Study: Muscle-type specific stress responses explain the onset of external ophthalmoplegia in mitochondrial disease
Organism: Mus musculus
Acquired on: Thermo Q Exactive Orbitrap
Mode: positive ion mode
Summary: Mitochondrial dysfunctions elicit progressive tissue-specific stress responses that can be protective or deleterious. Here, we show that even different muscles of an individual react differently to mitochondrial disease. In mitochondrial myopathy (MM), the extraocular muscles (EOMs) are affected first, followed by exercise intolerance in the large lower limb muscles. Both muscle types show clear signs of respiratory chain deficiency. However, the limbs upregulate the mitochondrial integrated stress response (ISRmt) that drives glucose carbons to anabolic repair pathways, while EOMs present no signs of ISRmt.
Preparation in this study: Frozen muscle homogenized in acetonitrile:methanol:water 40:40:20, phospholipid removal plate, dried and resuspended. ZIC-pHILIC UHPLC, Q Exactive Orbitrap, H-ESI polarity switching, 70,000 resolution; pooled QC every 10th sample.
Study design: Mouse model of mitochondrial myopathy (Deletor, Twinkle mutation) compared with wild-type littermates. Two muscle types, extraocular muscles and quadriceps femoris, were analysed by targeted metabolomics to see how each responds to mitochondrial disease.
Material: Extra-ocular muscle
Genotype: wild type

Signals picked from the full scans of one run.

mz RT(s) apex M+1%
400.182 469 3.0e6 18
118.086 470 6.5e8 0
119.090 470 3.7e7 2
176.139 470 7.1e6 -
86.096 470 5.1e6 -
83.060 470 4.1e6 -
59.073 470 3.4e6 -
269.088 472 7.6e7 11
537.169 472 1.1e7 22
138.043 473 2.6e6 -
137.046 474 1.7e8 6
104.071 474 5.0e6 -
58.065 474 3.7e6 -
59.061 476 2.6e7 -
164.092 476 2.1e7 -
182.102 476 2.5e6 8
418.139 476 2.3e6 19
150.058 477 3.6e7 5
133.032 477 1.3e7 8
59.061 478 2.5e7 -
157.061 478 3.7e6 7
139.050 480 1.1e7 7
74.096 480 5.7e6 -
222.125 480 3.8e6 -
190.107 480 2.2e6 10
59.061 481 3.1e7 -
104.071 483 5.2e6 -
74.097 483 5.1e6 -
241.155 483 2.2e6 -
248.149 484 9.0e7 12
119.090 484 6.2e6 -
83.060 484 3.5e6 -
59.061 485 3.3e7 -
201.052 485 1.4e7 6
59.061 487 3.7e7 -
83.060 490 3.2e6 -
59.061 492 3.7e7 -
473.178 494 3.1e6 24
59.061 495 3.9e7 -
139.058 495 2.6e6 -
